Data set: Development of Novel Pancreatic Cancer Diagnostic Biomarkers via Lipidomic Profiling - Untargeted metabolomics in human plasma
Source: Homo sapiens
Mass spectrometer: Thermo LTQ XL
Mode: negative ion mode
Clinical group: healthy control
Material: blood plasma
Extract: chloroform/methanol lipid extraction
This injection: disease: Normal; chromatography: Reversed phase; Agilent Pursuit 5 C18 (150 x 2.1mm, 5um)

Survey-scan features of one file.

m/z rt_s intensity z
89.0 17 7.9e4 -
306.9 19 5.9e4 -
91.0 28 6.1e5 -
306.9 28 6.4e4 -
89.0 33 6.5e4 -
91.0 34 5.0e5 -
384.9 34 6.6e4 -
306.9 38 5.1e4 -
89.0 46 6.0e4 -
91.0 48 4.9e5 -
169.0 48 7.6e4 -
89.0 57 7.1e4 -
91.0 61 8.8e5 -
173.1 61 8.0e4 -
160.8 65 6.0e5 -
162.8 65 6.0e5 -
197.8 65 3.9e5 -
154.9 65 2.6e5 -
164.9 65 2.0e5 -
156.9 65 1.7e5 -
150.9 66 1.5e6 -
152.9 67 1.4e6 -
268.8 67 1.0e6 -
210.8 67 8.6e5 -
208.8 67 7.0e5 -
266.8 67 7.0e5 -
270.8 67 6.8e5 -
154.9 67 4.5e5 -
212.8 67 4.3e5 -
215.0 67 4.3e6 -
217.0 67 1.3e6 -
94.9 69 1.5e6 -
92.9 69 1.3e6 -
278.8 69 2.8e5 -
220.9 70 3.5e5 -
218.9 71 3.7e5 -
228.9 72 4.3e5 -
170.9 73 5.2e5 -
230.9 73 2.8e5 -
103.0 74 2.5e6 -
105.0 74 8.7e5 -
179.1 74 2.4e6 -
225.1 74 2.1e6 -
269.1 74 5.4e5 -
89.0 74 5.2e5 -
209.1 74 5.0e5 -
199.0 75 2.7e5 -
238.9 77 4.5e5 -
113.0 78 2.8e6 -
181.0 78 4.1e5 -
249.0 78 2.8e5 -
157.0 79 2.9e5 -
91.0 80 9.2e5 -
420.2 80 3.6e5 -
147.0 80 3.6e5 -
167.0 83 5.4e5 -
266.8 83 1.9e5 -
210.8 83 2.9e5 -
150.9 84 5.1e5 -
152.9 84 4.5e5 -
178.1 84 2.3e5 -
367.2 86 1.5e6 1
129.1 87 8.1e5 -
160.8 90 1.1e6 -
162.8 90 1.1e6 -
197.8 90 6.5e5 -
195.8 90 5.1e5 -
164.8 90 3.7e5 -
369.2 91 1.2e6 1
199.8 91 2.9e5 -
420.2 110 5.9e6 1
410.2 110 5.4e6 1
412.2 110 1.7e6 1
374.2 110 7.2e5 -
344.0 110 3.5e5 -
239.1 114 2.8e5 -
154.9 120 1.3e5 -
210.8 120 1.2e5 -
369.2 121 1.3e5 -
269.8 121 1.1e5 -
293.2 130 1.2e6 1
329.2 130 4.3e5 -
351.1 130 1.5e5 -
213.0 130 1.2e5 -
191.1 130 4.6e5 -
257.8 134 2.1e5 -
255.8 134 2.0e5 -
154.9 134 9.6e4 -
219.8 134 1.7e5 -
369.2 139 1.0e5 -
221.8 140 1.1e5 -
160.9 144 1.2e5 -
129.1 148 6.1e4 -
164.9 150 1.7e5 -
228.9 150 8.2e4 -
103.0 152 6.3e5 -
169.0 152 5.8e4 -
91.0 155 7.6e5 -
267.1 155 2.5e5 -
105.0 155 2.2e5 -
170.9 155 1.5e5 -
119.9 155 8.0e4 -
175.0 157 2.4e5 -
265.1 165 1.1e5 -
297.2 167 5.8e4 -
233.2 170 2.1e5 -
306.9 171 5.8e4 -
97.0 171 5.6e4 -
242.9 173 9.1e4 -
89.0 173 5.7e4 -
238.9 174 1.3e5 -
159.0 174 6.0e4 -
155.0 174 5.4e4 -
321.2 181 6.3e4 -
316.9 181 4.8e4 -
311.2 183 2.0e5 -
239.1 183 1.8e5 -
173.1 190 6.1e4 -
391.3 193 5.6e6 1
427.3 193 1.2e6 1
459.3 193 3.6e5 1
429.3 193 3.6e5 1
449.3 193 2.5e5 -
454.3 194 1.0e5 -
113.0 198 1.3e6 -
91.0 198 3.5e5 -
325.2 198 2.7e5 -
105.0 198 1.4e5 -
170.9 198 9.5e4 -
293.2 198 9.1e4 -
295.2 198 7.9e4 -
242.9 198 7.0e4 -
241.2 199 6.1e4 -
164.9 201 5.4e4 -
250.1 201 1.0e6 1
343.2 204 8.5e4 -
323.2 208 5.7e5 -
313.1 208 2.6e5 -
277.2 208 1.7e5 -
315.1 208 9.9e4 -
249.0 209 2.1e5 -
316.9 209 7.1e4 -
159.0 209 5.0e4 -
339.2 211 2.8e5 -
181.0 211 2.7e5 -
238.9 211 1.3e5 -
297.2 211 7.8e4 -
229.2 211 5.1e4 -
130.0 215 4.5e4 -
243.2 216 8.7e4 -
449.3 217 1.5e5 -
512.3 219 3.4e5 1
586.3 219 1.5e5 1
502.3 219 5.0e4 -
562.3 221 1.5e5 -
173.1 221 1.2e5 -
498.3 221 1.1e5 -
271.2 221 1.1e5 -
257.2 221 9.4e4 -
243.2 221 5.8e4 -
169.0 221 5.5e4 -
473.3 226 4.4e5 1
538.3 226 4.0e5 1
378.2 226 1.4e5 -
341.2 230 7.7e4 -
285.2 231 8.9e4 -
145.1 231 4.6e4 -
249.1 231 1.8e5 -
187.1 231 5.1e4 -
612.3 233 2.2e5 1
524.3 234 4.6e5 1
588.3 234 2.6e5 1
500.3 236 2.2e5 1
564.3 237 2.3e6 1
295.2 237 5.9e4 -
554.3 237 1.1e5 -
632.3 237 5.5e4 -
476.3 238 7.2e5 1
530.3 241 1.3e5 -
608.3 241 8.8e4 -
379.2 242 3.3e5 -
333.2 242 8.8e4 -
369.2 243 5.3e4 -
113.0 244 6.0e5 -
103.0 244 7.8e4 -
249.0 244 7.3e4 -
257.2 244 5.0e4 -
181.0 244 9.2e4 -
187.1 244 4.3e4 -
169.0 244 4.1e4 -
145.1 245 4.3e4 -
590.3 246 1.4e5 -
566.3 246 1.2e5 -
480.3 249 4.5e4 -
155.0 249 3.2e4 -
540.3 249 3.5e6 1
233.2 249 2.4e4 -
532.3 250 3.9e4 -
452.3 251 2.9e5 1
339.2 253 3.3e5 1
297.2 254 1.2e5 -
566.3 255 1.3e6 1
478.3 255 2.3e5 1
556.3 255 8.6e4 -
313.3 255 6.7e4 -
634.3 255 6.5e4 -
145.1 256 4.2e4 -
301.2 256 2.2e5 -
271.2 258 6.6e5 1
389.2 258 6.7e4 -
277.2 259 6.9e4 -
344.0 259 4.5e4 -
181.0 261 1.8e5 -
103.0 261 1.4e5 -
238.9 261 5.2e4 -
249.0 261 1.6e5 -
436.3 261 1.4e5 -
524.3 261 1.2e5 -
465.3 261 9.6e4 -
187.1 261 5.1e4 -
175.0 261 4.3e4 -
170.9 261 3.7e4 -
169.0 263 3.3e4 -
554.3 264 1.1e5 -
297.2 264 5.7e4 -
159.1 264 3.4e4 -
105.0 265 3.8e4 -
316.9 265 6.5e4 -
526.3 267 7.3e4 -
735.6 268 6.8e4 -
363.2 268 2.1e5 -
395.2 268 1.6e5 -
365.2 268 6.3e4 -
327.2 269 1.6e6 1
283.2 269 1.0e5 -
659.5 270 1.2e5 1
569.4 270 6.7e4 -
479.4 271 9.4e4 -
669.6 271 6.0e4 -
303.2 273 3.5e5 1
316.9 273 5.4e4 -
349.3 274 3.6e5 -
391.3 274 2.0e5 -
359.3 275 1.7e5 -
313.3 275 1.3e5 -
396.2 275 1.1e5 -
279.2 276 1.2e6 1
299.3 276 1.8e5 -
341.3 276 1.6e5 -
327.3 276 1.5e5 -
363.2 276 2.3e5 -
325.2 276 1.3e5 -
480.3 278 3.6e5 1
568.4 278 1.6e6 1
329.2 278 1.4e5 -
558.3 278 7.1e4 -
744.4 279 1.2e5 -
636.3 279 6.3e4 -
145.1 281 4.3e4 -
465.3 282 4.2e5 1
173.1 282 9.9e4 -
493.4 282 4.3e4 -
159.1 282 4.2e4 -
187.1 282 5.4e4 -
201.1 282 4.0e4 -
329.2 284 7.9e4 -
507.4 285 5.7e4 -
229.2 285 3.6e4 -
479.3 286 5.6e4 -
299.3 287 1.7e5 -
238.9 288 5.5e4 -
103.0 288 1.2e5 -
464.3 288 6.6e4 -
580.3 290 5.2e4 -
441.4 290 7.2e4 -
297.2 290 6.6e4 -
255.2 291 5.9e5 1
355.3 291 1.6e5 -
301.2 291 1.4e5 -
316.9 291 1.3e5 -
369.3 291 1.2e5 -
313.3 291 7.5e4 -
353.3 291 4.6e4 -
181.0 291 2.8e5 -
325.3 291 6.3e4 -
249.0 292 2.8e5 -
395.3 293 6.3e4 -
113.0 295 1.2e6 -
331.3 295 1.1e5 -
349.2 295 8.3e4 -
493.3 295 7.6e4 -
344.0 295 6.4e4 -
139.0 295 5.0e4 -
281.2 296 1.4e6 1
327.3 296 2.3e5 -
317.2 296 1.6e5 -
297.2 297 1.2e5 -
344.3 297 8.4e4 -
383.4 297 7.1e4 -
393.3 297 2.1e5 -
334.3 297 1.5e5 -
397.4 297 9.2e4 -
187.1 300 8.5e4 -
201.1 300 6.2e4 -
229.2 300 5.1e4 -
293.2 300 4.8e4 -
173.1 301 1.4e5 -
145.1 301 5.3e4 -
159.1 301 4.9e4 -
238.9 303 5.2e4 -
377.3 304 3.4e5 1
387.3 304 1.7e5 -
379.3 304 1.1e5 -
404.3 304 6.2e4 -
564.3 305 6.9e5 1
346.2 305 6.7e5 1
130.0 306 3.8e4 -
465.3 308 3.7e4 -
409.3 310 5.3e4 -
411.4 312 4.7e4 -
213.0 312 4.6e4 -
91.0 312 3.8e4 -
271.2 314 2.6e4 -
157.0 315 2.5e4 -
658.5 316 5.6e4 -
257.2 316 2.7e4 -
250.1 317 4.4e4 -
229.2 317 4.2e4 -
215.2 317 3.6e4 -
243.2 317 3.0e4 -
131.1 317 2.8e4 -
818.6 318 2.8e4 -
491.3 320 7.4e4 -
411.4 323 6.4e4 -
341.3 323 3.8e4 -
329.3 324 1.1e5 -
319.2 324 4.8e4 -
283.3 324 5.5e5 1
372.3 326 2.5e5 1
367.2 326 1.6e5 -
370.3 326 1.0e5 -
355.3 326 8.1e4 -
383.4 326 8.0e4 -
139.0 326 7.1e4 -
397.4 326 7.0e4 -
353.3 327 9.9e4 -
309.3 327 5.5e4 -
271.2 327 3.5e4 -
285.2 327 3.4e4 -
229.2 328 5.7e4 -
293.2 328 5.5e4 -
243.2 328 4.5e4 -
257.2 328 4.3e4 -
173.1 329 1.4e5 -
187.1 329 8.3e4 -
201.1 329 6.0e4 -
215.2 329 4.7e4 -
145.1 329 4.4e4 -
159.1 329 4.4e4 -
344.0 334 5.7e4 -
117.0 334 4.9e4 -
91.0 334 4.6e4 -
165.0 334 4.0e4 -
885.5 335 7.3e4 1
605.4 335 3.4e4 -
115.2 335 2.3e4 -
193.0 337 2.2e4 -
861.5 338 2.8e4 -
169.0 339 3.3e4 -
187.1 351 4.8e4 -
215.2 351 2.5e4 -
131.1 351 2.1e4 -
139.0 351 1.9e4 -
145.1 352 3.6e4 -
271.2 352 2.0e4 -
130.0 358 4.8e4 -
157.0 358 3.1e4 -
316.9 362 5.4e4 -
238.9 362 3.4e4 -
306.9 362 2.0e4 -
105.0 362 2.5e4 -
729.6 363 3.1e4 -
170.9 363 2.0e4 -
719.5 368 1.6e5 1
653.6 371 6.6e4 1
643.6 371 3.3e4 -
745.5 376 1.4e5 1
554.5 379 2.3e4 -
138.0 382 2.3e4 -
131.1 382 1.9e4 -
105.0 383 2.2e4 -
215.2 383 1.7e4 -
130.0 384 2.5e4 -
733.5 389 5.4e4 1
774.5 389 4.6e4 1
103.0 399 1.6e4 -
233.2 399 1.2e4 -
251.1 399 9.9e3 -
824.5 400 1.1e5 1
250.1 401 6.3e4 -
